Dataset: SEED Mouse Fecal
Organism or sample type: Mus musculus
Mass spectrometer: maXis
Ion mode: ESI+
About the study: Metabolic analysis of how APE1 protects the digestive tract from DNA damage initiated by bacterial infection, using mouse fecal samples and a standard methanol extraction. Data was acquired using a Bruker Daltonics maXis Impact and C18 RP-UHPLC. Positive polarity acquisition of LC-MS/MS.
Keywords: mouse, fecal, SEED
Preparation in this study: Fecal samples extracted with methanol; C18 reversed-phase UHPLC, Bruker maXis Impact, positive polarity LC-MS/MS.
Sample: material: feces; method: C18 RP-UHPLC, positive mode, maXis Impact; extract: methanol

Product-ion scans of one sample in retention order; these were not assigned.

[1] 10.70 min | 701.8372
{701.8353, 100}
{679.4840, 2}
{518.3594, 2}
{505.3520, 2}
{491.3363, 2}
{489.3388, 2}
{467.3243, 2}
{460.3176, 2}
{447.3120, 2}
{438.3030, 2}
{433.2936, 2}
{431.2964, 2}
{409.2792, 2}
{402.2727, 2}
{389.2659, 2}
{175.1394, 2}
{123.0450, 2}
{117.0948, 2}

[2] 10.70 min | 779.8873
{779.8870, 100}
{767.5396, 1}
{737.5258, 1}
{731.1865, 1}
{709.4938, 1}
{505.3532, 1}
{504.3413, 1}
{490.3292, 1}
{475.3228, 1}
{447.3048, 1}
{438.3043, 1}
{424.2877, 1}
{417.2796, 1}
{403.2628, 1}
{175.1384, 1}
{157.1273, 1}
{117.0951, 2}
{99.0842, 1}

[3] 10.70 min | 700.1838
{679.4862, 83}
{665.4666, 68}
{621.4422, 64}
{563.3948, 71}
{505.3507, 67}
{460.3157, 71}
{447.3101, 78}
{438.2990, 71}
{433.2919, 81}
{431.2946, 72}
{409.2828, 78}
{402.2736, 70}
{389.2648, 74}
{380.2596, 73}
{375.2473, 65}
{175.1385, 80}
{123.0461, 69}
{117.0949, 100}

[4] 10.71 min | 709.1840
{540.3743, 61}
{511.3531, 69}
{482.3312, 81}
{477.3227, 56}
{467.3235, 56}
{453.3090, 79}
{447.3091, 75}
{438.3040, 65}
{424.2876, 87}
{419.2765, 52}
{409.2805, 71}
{395.2658, 64}
{389.2651, 70}
{366.2435, 49}
{361.2329, 52}
{175.1402, 52}
{123.0463, 50}
{117.0958, 100}

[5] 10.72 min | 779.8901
{779.8895, 100}
{737.5284, 1}
{679.4891, 1}
{606.4167, 1}
{548.3729, 1}
{519.3519, 1}
{490.3329, 1}
{461.3071, 1}
{447.3132, 1}
{432.2857, 1}
{409.2823, 1}
{389.2636, 1}
{175.1398, 1}
{157.1273, 1}
{133.0903, 1}
{117.0951, 2}
{99.0844, 1}
{87.0472, 1}

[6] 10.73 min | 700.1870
{679.4846, 60}
{665.4749, 70}
{621.4443, 71}
{563.3967, 76}
{518.3624, 59}
{505.3553, 81}
{496.3477, 56}
{491.3384, 60}
{489.3392, 57}
{460.3165, 82}
{447.3116, 71}
{438.3025, 67}
{433.2946, 80}
{431.2963, 100}
{402.2757, 60}
{389.2671, 63}
{380.2599, 56}
{117.0956, 70}

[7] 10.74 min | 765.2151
{765.2140, 100}
{763.2797, 1}
{763.0264, 2}
{762.7772, 3}
{762.5304, 2}
{555.3833, 1}
{505.3577, 1}
{497.3388, 1}
{468.3196, 1}
{453.3069, 1}
{439.2942, 1}
{424.2870, 1}
{410.2711, 1}
{389.2641, 1}
{175.1402, 1}
{123.0463, 1}
{117.0960, 1}
{99.0847, 1}

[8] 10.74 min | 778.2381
{775.2125, 65}
{774.8795, 100}
{774.5485, 89}
{679.4851, 41}
{621.4396, 38}
{606.4181, 46}
{577.3973, 50}
{563.3967, 40}
{548.3743, 37}
{519.3507, 44}
{505.3545, 39}
{490.3331, 60}
{467.3226, 38}
{447.3093, 49}
{432.2860, 52}
{175.1389, 40}
{117.0960, 53}
{99.0849, 39}

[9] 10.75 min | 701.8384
{701.8379, 100}
{679.4868, 1}
{665.4734, 2}
{621.4415, 1}
{505.3528, 1}
{491.3383, 1}
{489.3401, 2}
{467.3270, 2}
{460.3182, 2}
{447.3104, 2}
{438.3047, 2}
{433.2915, 1}
{431.2958, 2}
{409.2833, 2}
{389.2654, 1}
{380.2609, 1}
{375.2505, 1}
{117.0951, 1}

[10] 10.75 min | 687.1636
{687.1617, 100}
{679.4875, 3}
{621.4420, 3}
{563.3983, 2}
{525.3699, 2}
{505.3560, 3}
{496.8523, 1}
{496.3491, 3}
{467.3258, 4}
{447.3096, 3}
{438.8047, 2}
{438.3046, 3}
{409.7847, 2}
{409.2836, 3}
{389.2679, 3}
{380.2608, 2}
{175.1386, 2}
{117.0957, 2}

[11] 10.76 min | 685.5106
{682.7262, 48}
{682.4764, 82}
{682.2228, 90}
{679.4872, 83}
{621.4452, 67}
{563.3987, 64}
{525.3703, 58}
{505.3537, 67}
{496.3493, 66}
{467.3265, 66}
{447.3120, 100}
{438.8059, 48}
{438.3037, 92}
{409.2828, 83}
{389.2680, 85}
{380.2607, 56}
{175.1394, 54}
{117.0953, 60}

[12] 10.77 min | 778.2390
{774.8807, 75}
{774.5471, 88}
{737.5327, 73}
{679.4891, 63}
{621.4440, 59}
{577.3961, 64}
{548.3745, 73}
{519.3531, 84}
{490.3322, 69}
{467.3259, 62}
{461.3074, 75}
{447.3109, 66}
{432.2855, 77}
{409.2858, 57}
{403.2625, 61}
{175.1401, 62}
{151.0905, 53}
{117.0951, 100}

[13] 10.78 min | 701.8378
{701.8372, 100}
{679.4890, 1}
{665.4703, 1}
{621.4398, 1}
{518.3624, 2}
{505.3540, 1}
{489.3407, 2}
{467.3265, 1}
{460.3181, 2}
{447.3091, 1}
{438.3044, 1}
{433.2962, 2}
{431.2947, 2}
{409.2798, 1}
{402.2741, 2}
{389.2677, 1}
{380.2615, 1}
{117.0956, 1}

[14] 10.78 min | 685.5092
{682.4764, 63}
{682.2239, 58}
{679.4855, 79}
{621.4412, 75}
{563.3983, 66}
{525.3702, 50}
{505.3548, 66}
{496.8493, 44}
{496.3493, 60}
{467.3272, 80}
{447.3110, 100}
{438.8060, 47}
{438.3042, 81}
{409.2828, 65}
{389.2658, 76}
{380.2606, 56}
{175.1392, 44}
{117.0957, 59}

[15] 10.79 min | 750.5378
{750.5374, 100}
{737.5314, 1}
{701.8373, 1}
{679.4847, 1}
{533.3674, 1}
{505.3532, 1}
{504.3443, 1}
{496.3476, 1}
{475.3248, 2}
{467.3281, 1}
{447.3072, 2}
{446.3038, 2}
{438.3079, 1}
{417.2786, 1}
{409.2831, 1}
{175.1383, 1}
{157.1283, 1}
{117.0961, 2}

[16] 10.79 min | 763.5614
{760.5381, 71}
{760.2061, 100}
{759.8712, 97}
{737.5316, 97}
{555.3809, 71}
{526.3593, 90}
{505.3558, 77}
{497.8417, 71}
{497.3408, 88}
{468.3167, 92}
{447.3106, 79}
{439.2955, 98}
{438.3047, 74}
{410.2715, 85}
{409.2813, 76}
{175.1404, 72}
{157.1278, 67}
{117.0953, 90}

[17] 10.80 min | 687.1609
{687.1604, 100}
{679.4860, 3}
{621.4417, 2}
{563.3969, 2}
{525.3688, 2}
{505.3533, 2}
{496.8502, 1}
{496.3486, 2}
{467.8285, 2}
{467.3260, 3}
{447.3096, 3}
{438.8064, 1}
{438.3040, 3}
{409.7836, 1}
{409.2819, 3}
{389.2647, 2}
{380.2595, 2}
{117.0952, 1}

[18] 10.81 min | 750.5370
{750.5365, 100}
{737.5273, 1}
{679.4860, 1}
{563.3956, 1}
{562.3871, 1}
{505.3517, 1}
{504.3443, 1}
{475.3236, 2}
{467.3255, 1}
{453.3099, 1}
{447.3088, 2}
{417.2794, 1}
{409.2802, 1}
{405.2606, 1}
{388.2568, 1}
{175.1395, 1}
{157.1280, 1}
{117.0951, 1}

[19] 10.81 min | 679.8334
{621.4395, 48}
{563.3978, 39}
{525.3698, 53}
{505.3524, 58}
{496.3471, 60}
{467.8273, 44}
{467.3258, 85}
{447.3097, 82}
{438.3034, 100}
{409.7842, 35}
{409.2821, 86}
{389.2652, 74}
{380.2601, 59}
{351.2380, 41}
{313.2104, 32}
{186.1296, 33}
{175.1395, 41}
{117.0945, 50}

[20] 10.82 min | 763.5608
{737.5314, 93}
{679.4849, 74}
{621.4384, 65}
{584.4036, 67}
{555.3823, 73}
{526.3613, 98}
{505.3524, 72}
{497.3411, 100}
{468.3157, 96}
{467.3223, 74}
{447.3088, 97}
{439.2944, 99}
{438.3025, 79}
{410.2705, 75}
{389.2654, 75}
{175.1388, 76}
{117.0949, 97}
{99.0841, 65}

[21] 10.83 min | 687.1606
{687.1605, 100}
{679.4841, 3}
{621.4410, 2}
{563.3971, 2}
{525.3689, 2}
{505.3524, 2}
{496.3469, 3}
{467.8271, 1}
{467.3263, 2}
{447.3085, 3}
{438.8054, 1}
{438.3044, 3}
{409.7851, 1}
{409.2819, 3}
{389.2662, 2}
{380.2604, 2}
{175.1390, 1}
{117.0954, 1}

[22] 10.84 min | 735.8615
{735.8602, 100}
{687.4933, 2}
{687.1613, 2}
{686.8281, 2}
{511.3557, 1}
{505.3519, 2}
{482.3320, 2}
{467.3260, 1}
{453.3111, 1}
{447.3099, 1}
{438.3040, 2}
{424.2881, 2}
{419.2775, 1}
{409.2823, 1}
{395.2649, 1}
{175.1396, 2}
{123.0461, 1}
{117.0948, 2}

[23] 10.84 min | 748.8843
{745.5276, 71}
{737.5298, 78}
{679.4874, 87}
{621.4396, 75}
{563.3995, 64}
{533.3655, 72}
{505.3522, 67}
{504.3462, 100}
{475.3257, 85}
{467.3288, 76}
{447.3098, 94}
{446.3015, 75}
{438.3058, 94}
{417.2799, 83}
{409.2821, 81}
{175.1401, 74}
{157.1283, 69}
{117.0951, 78}

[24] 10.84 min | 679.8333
{621.4416, 43}
{563.3962, 42}
{554.3910, 39}
{525.3678, 67}
{505.3521, 59}
{496.3467, 89}
{467.8266, 38}
{467.3262, 90}
{447.3080, 100}
{438.8045, 38}
{438.3040, 89}
{409.2816, 70}
{389.2659, 72}
{380.2585, 59}
{351.2365, 36}
{313.2092, 35}
{175.1392, 49}
{117.0953, 60}

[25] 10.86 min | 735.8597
{735.8592, 100}
{679.4843, 1}
{621.4396, 1}
{540.3757, 1}
{511.3529, 2}
{505.3549, 1}
{482.3286, 1}
{467.3266, 1}
{453.3065, 2}
{447.3082, 1}
{438.3026, 1}
{424.2878, 2}
{419.2774, 1}
{409.2825, 1}
{395.2650, 1}
{389.2677, 1}
{175.1391, 1}
{117.0950, 1}

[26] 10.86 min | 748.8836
{737.5294, 81}
{695.4827, 54}
{679.4841, 73}
{621.4421, 62}
{533.3683, 67}
{505.3512, 70}
{504.3438, 100}
{475.3218, 84}
{467.3254, 70}
{447.3086, 80}
{446.3025, 65}
{438.3016, 61}
{417.2800, 98}
{409.2817, 66}
{405.2595, 55}
{389.2623, 61}
{175.1392, 78}
{117.0948, 78}

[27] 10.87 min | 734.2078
{709.4955, 70}
{687.4922, 81}
{687.1599, 100}
{686.8247, 71}
{679.4849, 79}
{651.4522, 67}
{563.3973, 76}
{540.3754, 84}
{482.3315, 73}
{467.3232, 80}
{453.3081, 98}
{447.3091, 76}
{438.3018, 80}
{424.2868, 89}
{395.2664, 69}
{389.2636, 74}
{175.1389, 76}
{117.0951, 92}

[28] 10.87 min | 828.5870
{828.5868, 100}
{737.5193, 1}
{679.4829, 1}
{621.4338, 1}
{563.3864, 1}
{534.3553, 1}
{505.3360, 1}
{460.3147, 1}
{447.3029, 1}
{431.2944, 1}
{255.1301, 1}
{233.1833, 1}
{175.1397, 1}
{157.1284, 1}
{137.0617, 1}
{123.0460, 1}
{117.0955, 1}
{99.0840, 1}

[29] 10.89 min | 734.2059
{709.4939, 71}
{679.4825, 67}
{651.4501, 64}
{540.3744, 63}
{511.3488, 81}
{505.3500, 63}
{496.3475, 65}
{482.3278, 84}
{477.3181, 65}
{467.3226, 95}
{453.8100, 64}
{453.3085, 93}
{438.3024, 100}
{424.2850, 86}
{419.2751, 70}
{389.2634, 79}
{175.1383, 69}
{117.0942, 79}

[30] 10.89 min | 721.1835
{721.1801, 100}
{719.4943, 3}
{719.2448, 5}
{718.9959, 9}
{718.7443, 8}
{718.4948, 5}
{665.4666, 2}
{563.3979, 2}
{460.3149, 2}
{447.3087, 2}
{433.2899, 2}
{431.2922, 3}
{389.2603, 2}
{329.1666, 2}
{197.0844, 2}
{123.0438, 2}
{117.0958, 2}
{115.0788, 2}

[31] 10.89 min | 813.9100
{813.9086, 100}
{765.2091, 1}
{555.3784, 1}
{519.3503, 1}
{512.3424, 1}
{504.3406, 1}
{482.3280, 1}
{432.2823, 1}
{425.2757, 1}
{424.2855, 1}
{396.2544, 1}
{197.0841, 1}
{175.1385, 1}
{123.0457, 1}
{117.0947, 1}
{115.0781, 1}
{99.0834, 1}
{87.0477, 1}

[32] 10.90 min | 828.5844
{828.5843, 100}
{737.5228, 1}
{679.4797, 1}
{621.4274, 1}
{592.9002, 1}
{592.4000, 1}
{563.3833, 1}
{534.3514, 1}
{505.3406, 1}
{467.3231, 1}
{447.2888, 2}
{418.2676, 1}
{409.2777, 1}
{195.1086, 1}
{175.1383, 1}
{157.1270, 1}
{117.0950, 2}
{99.0837, 1}

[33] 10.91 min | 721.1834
{721.1818, 100}
{719.4972, 1}
{719.2468, 2}
{718.9954, 3}
{718.7468, 5}
{718.4909, 2}
{621.4398, 2}
{518.3595, 2}
{489.3378, 2}
{467.3278, 1}
{460.3140, 2}
{447.3078, 2}
{438.3012, 2}
{431.2960, 2}
{409.2786, 1}
{402.2699, 2}
{389.2630, 1}
{117.0950, 2}

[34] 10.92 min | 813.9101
{813.9089, 100}
{795.5739, 1}
{679.4818, 1}
{599.4100, 1}
{570.3859, 1}
{512.3452, 1}
{483.3186, 1}
{454.2957, 1}
{447.3096, 1}
{438.3024, 1}
{431.2908, 1}
{425.2768, 1}
{389.2615, 1}
{175.1391, 1}
{157.1267, 1}
{123.0454, 1}
{117.0939, 2}
{99.0838, 1}

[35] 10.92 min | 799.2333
{799.2334, 100}
{795.5667, 1}
{750.8668, 1}
{750.5303, 1}
{679.4800, 1}
{548.3676, 1}
{519.3455, 1}
{504.3396, 1}
{490.3282, 1}
{482.3298, 1}
{475.3198, 1}
{432.2851, 1}
{409.2819, 1}
{175.1387, 1}
{157.1277, 1}
{123.0451, 1}
{117.0940, 2}
{99.0831, 1}

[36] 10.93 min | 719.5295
{679.4836, 83}
{563.3947, 64}
{547.3817, 62}
{496.3453, 71}
{489.3394, 87}
{467.3246, 96}
{460.3125, 91}
{447.3076, 91}
{438.3011, 92}
{433.2907, 62}
{431.2936, 99}
{409.2794, 86}
{402.2729, 69}
{389.2623, 75}
{375.2486, 63}
{373.2490, 63}
{175.1392, 66}
{117.0953, 100}

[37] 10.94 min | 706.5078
{706.5063, 100}
{679.4868, 3}
{621.4406, 2}
{563.3924, 2}
{525.3673, 2}
{505.3566, 3}
{496.3487, 3}
{467.3230, 3}
{447.3098, 3}
{438.8058, 2}
{438.3008, 4}
{409.2821, 3}
{389.2666, 3}
{380.2588, 2}
{197.0863, 2}
{175.1403, 2}
{123.0464, 2}
{117.0946, 3}

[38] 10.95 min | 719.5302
{679.4832, 72}
{665.4710, 53}
{547.3805, 56}
{518.3601, 65}
{505.3547, 61}
{489.3362, 68}
{467.3243, 100}
{460.3179, 95}
{447.3081, 68}
{438.3015, 64}
{433.2929, 52}
{431.2951, 57}
{409.2802, 50}
{402.2716, 54}
{389.2649, 60}
{380.2608, 56}
{175.1384, 51}
{117.0949, 62}

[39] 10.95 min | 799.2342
{799.2342, 100}
{795.5667, 1}
{737.5235, 1}
{577.3920, 1}
{548.3693, 1}
{525.3644, 1}
{519.3506, 1}
{490.3277, 1}
{489.3349, 1}
{467.3234, 1}
{461.3079, 1}
{432.2846, 1}
{409.2805, 1}
{403.2628, 1}
{389.2643, 1}
{123.0453, 1}
{117.0953, 2}
{99.0834, 1}

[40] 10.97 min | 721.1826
{721.1819, 100}
{718.7433, 1}
{679.4859, 1}
{563.3934, 1}
{525.3665, 1}
{518.3588, 1}
{505.3501, 1}
{496.3448, 1}
{489.3381, 2}
{467.3230, 2}
{460.3172, 2}
{447.3074, 1}
{438.3022, 2}
{431.2945, 2}
{409.2811, 2}
{389.2640, 1}
{380.2589, 1}
{117.0947, 1}

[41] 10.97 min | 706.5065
{706.5062, 100}
{679.4817, 3}
{621.4385, 2}
{563.3965, 2}
{554.3909, 2}
{525.3669, 2}
{505.3516, 2}
{496.8465, 2}
{496.3450, 2}
{467.8262, 1}
{467.3255, 3}
{447.3086, 3}
{438.8023, 2}
{438.3017, 4}
{409.2804, 3}
{389.2637, 3}
{380.2596, 2}
{117.0944, 2}

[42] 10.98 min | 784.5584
{784.5577, 100}
{679.4814, 1}
{621.4407, 1}
{584.4041, 1}
{563.3980, 1}
{526.3602, 1}
{497.3340, 1}
{496.3458, 1}
{468.3148, 1}
{447.3068, 1}
{439.2927, 1}
{438.3015, 1}
{410.2716, 1}
{389.2659, 1}
{175.1387, 1}
{123.0453, 1}
{117.0943, 2}
{99.0841, 1}

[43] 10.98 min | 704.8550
{679.4822, 94}
{621.4395, 70}
{563.3953, 65}
{525.3673, 53}
{505.3508, 76}
{496.8505, 43}
{496.3460, 81}
{467.8261, 49}
{467.3246, 100}
{447.3074, 90}
{438.8046, 54}
{438.3020, 89}
{409.7823, 49}
{409.2811, 92}
{389.2648, 73}
{380.2584, 79}
{175.1385, 51}
{117.0948, 60}

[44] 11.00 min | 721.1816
{721.1817, 100}
{685.4589, 6}
{679.4815, 1}
{607.4158, 2}
{518.3580, 1}
{491.3363, 1}
{489.3354, 2}
{467.3242, 2}
{460.3158, 2}
{447.3077, 2}
{438.3016, 2}
{433.2947, 1}
{431.2932, 2}
{409.2816, 2}
{402.2708, 1}
{389.2628, 1}
{373.2505, 1}
{117.0947, 1}

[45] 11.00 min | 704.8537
{679.4809, 74}
{621.4418, 66}
{563.3955, 63}
{554.3886, 37}
{525.3681, 73}
{505.3523, 66}
{496.8484, 42}
{496.3451, 79}
{467.8248, 46}
{467.3236, 96}
{447.3076, 85}
{438.8038, 41}
{438.3021, 100}
{409.2796, 91}
{389.2646, 71}
{380.2585, 62}
{175.1383, 47}
{117.0943, 55}

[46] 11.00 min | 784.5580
{784.5571, 100}
{737.5327, 1}
{679.4852, 1}
{621.4401, 1}
{555.3792, 1}
{554.3885, 1}
{526.3580, 1}
{497.3357, 1}
{468.3122, 1}
{467.3219, 1}
{447.3079, 1}
{439.2924, 1}
{410.2712, 1}
{409.2774, 1}
{389.2651, 1}
{175.1386, 1}
{117.0948, 1}
{99.0835, 1}

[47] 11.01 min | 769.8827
{769.8813, 100}
{766.5308, 2}
{766.2761, 2}
{737.5289, 1}
{721.5141, 2}
{721.1807, 3}
{720.8474, 2}
{533.3641, 2}
{505.3498, 1}
{496.3475, 1}
{475.3221, 1}
{467.3231, 1}
{446.3008, 2}
{438.3047, 1}
{417.2768, 2}
{389.2621, 1}
{175.1379, 1}
{117.0956, 1}

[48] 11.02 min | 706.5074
{706.5071, 100}
{679.4841, 2}
{621.4409, 2}
{563.3964, 2}
{554.3906, 1}
{525.3696, 2}
{505.3531, 2}
{496.3474, 3}
{467.8274, 2}
{467.3246, 3}
{447.3085, 3}
{438.8047, 1}
{438.3018, 3}
{409.7820, 1}
{409.2809, 3}
{389.2644, 2}
{380.2596, 2}
{117.0947, 1}

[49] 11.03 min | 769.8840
{769.8829, 100}
{766.7828, 1}
{737.5242, 1}
{721.5186, 1}
{721.1835, 2}
{563.3934, 1}
{562.3878, 1}
{533.3639, 1}
{505.3494, 1}
{504.3449, 1}
{475.3203, 1}
{467.3254, 1}
{447.3085, 1}
{446.3029, 1}
{438.3040, 1}
{417.2780, 1}
{388.2563, 1}
{117.0945, 1}

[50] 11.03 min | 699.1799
{696.9846, 52}
{696.7332, 63}
{679.4850, 53}
{621.4403, 50}
{563.3974, 49}
{554.3937, 43}
{525.3679, 61}
{505.3531, 52}
{496.3474, 90}
{467.3245, 100}
{447.3091, 98}
{438.3032, 92}
{409.7834, 48}
{409.2819, 88}
{389.2668, 69}
{380.2591, 71}
{313.2101, 42}
{117.0948, 56}

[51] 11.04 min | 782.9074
{737.5276, 69}
{679.4833, 63}
{621.4353, 62}
{584.4010, 79}
{555.3825, 73}
{526.3600, 100}
{497.3362, 90}
{496.3430, 68}
{468.3161, 63}
{467.3221, 80}
{447.3091, 63}
{439.2953, 84}
{438.3016, 70}
{410.2712, 77}
{409.2811, 63}
{381.2486, 63}
{175.1389, 63}
{117.0953, 87}

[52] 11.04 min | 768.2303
{766.5281, 69}
{766.2782, 65}
{764.5347, 64}
{721.5166, 94}
{721.1851, 81}
{720.8473, 72}
{562.3846, 65}
{533.3671, 77}
{504.3434, 78}
{496.3470, 70}
{475.3227, 70}
{467.3250, 62}
{446.2995, 81}
{417.2792, 90}
{409.2769, 83}
{388.2540, 74}
{175.1391, 66}
{117.0949, 100}

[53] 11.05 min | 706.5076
{706.5071, 100}
{679.4843, 3}
{621.4397, 2}
{563.3959, 2}
{554.3910, 1}
{525.3685, 2}
{505.3528, 2}
{496.3480, 2}
{467.8269, 1}
{467.3259, 3}
{447.3085, 2}
{438.8055, 1}
{438.3040, 3}
{409.2817, 3}
{389.2646, 2}
{380.2593, 2}
{175.1388, 1}
{117.0947, 1}

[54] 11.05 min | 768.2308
{753.5236, 60}
{737.5261, 64}
{695.4774, 67}
{679.4840, 67}
{562.3911, 63}
{533.3685, 65}
{505.3538, 65}
{504.3448, 79}
{496.3460, 74}
{475.3232, 91}
{467.3231, 65}
{447.3098, 81}
{446.2983, 100}
{438.3049, 83}
{409.2829, 72}
{405.2630, 58}
{388.2563, 58}
{117.0946, 81}

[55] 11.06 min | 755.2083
{755.2068, 100}
{737.5259, 1}
{706.8421, 4}
{706.5070, 4}
{706.1721, 3}
{679.4854, 1}
{511.3541, 1}
{482.3307, 2}
{467.3247, 2}
{453.3092, 2}
{447.3093, 1}
{438.3023, 2}
{424.2858, 1}
{409.2800, 1}
{233.1828, 1}
{175.1387, 1}
{123.0452, 1}
{99.0842, 1}

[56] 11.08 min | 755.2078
{755.2070, 100}
{737.5262, 1}
{706.8418, 3}
{706.5070, 3}
{706.1719, 2}
{679.4861, 1}
{540.3735, 1}
{511.3542, 1}
{505.3529, 1}
{496.3495, 1}
{482.3309, 1}
{453.3101, 2}
{447.3077, 1}
{438.3018, 1}
{424.2861, 2}
{409.2828, 1}
{395.2626, 2}
{117.0952, 1}

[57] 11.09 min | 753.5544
{737.5253, 41}
{706.8423, 57}
{706.5065, 100}
{706.1716, 93}
{540.3756, 53}
{511.3525, 59}
{496.3457, 43}
{482.3298, 49}
{467.3240, 46}
{453.3096, 61}
{447.3084, 54}
{438.3018, 52}
{424.2868, 50}
{419.2773, 42}
{409.2820, 53}
{395.2638, 42}
{389.2649, 45}
{117.0958, 57}

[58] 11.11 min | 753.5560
{737.5291, 64}
{706.8441, 56}
{706.5083, 100}
{706.1722, 80}
{621.4388, 51}
{540.3719, 56}
{511.3530, 75}
{496.3494, 50}
{482.3314, 69}
{453.3081, 95}
{447.3101, 58}
{438.3030, 76}
{424.2878, 65}
{409.2796, 69}
{395.2639, 54}
{175.1395, 53}
{157.1264, 49}
{117.0950, 83}

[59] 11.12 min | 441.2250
{439.2444, 20}
{267.1297, 31}
{255.1293, 26}
{253.1142, 21}
{251.1362, 28}
{237.1176, 31}
{235.1406, 17}
{223.1004, 25}
{209.0865, 36}
{197.0851, 24}
{195.1063, 38}
{193.0902, 31}
{183.0691, 22}
{181.0890, 41}
{179.0747, 17}
{177.0937, 25}
{137.0626, 33}
{123.0459, 100}

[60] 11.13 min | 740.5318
{740.5302, 100}
{737.5281, 2}
{525.3701, 2}
{505.3497, 2}
{496.3453, 2}
{489.3365, 2}
{467.3231, 2}
{460.3163, 2}
{447.3068, 2}
{431.2925, 2}
{402.2704, 2}
{389.2660, 2}
{380.2578, 2}
{255.1296, 1}
{197.0842, 2}
{175.1384, 2}
{123.0455, 2}
{117.0942, 2}
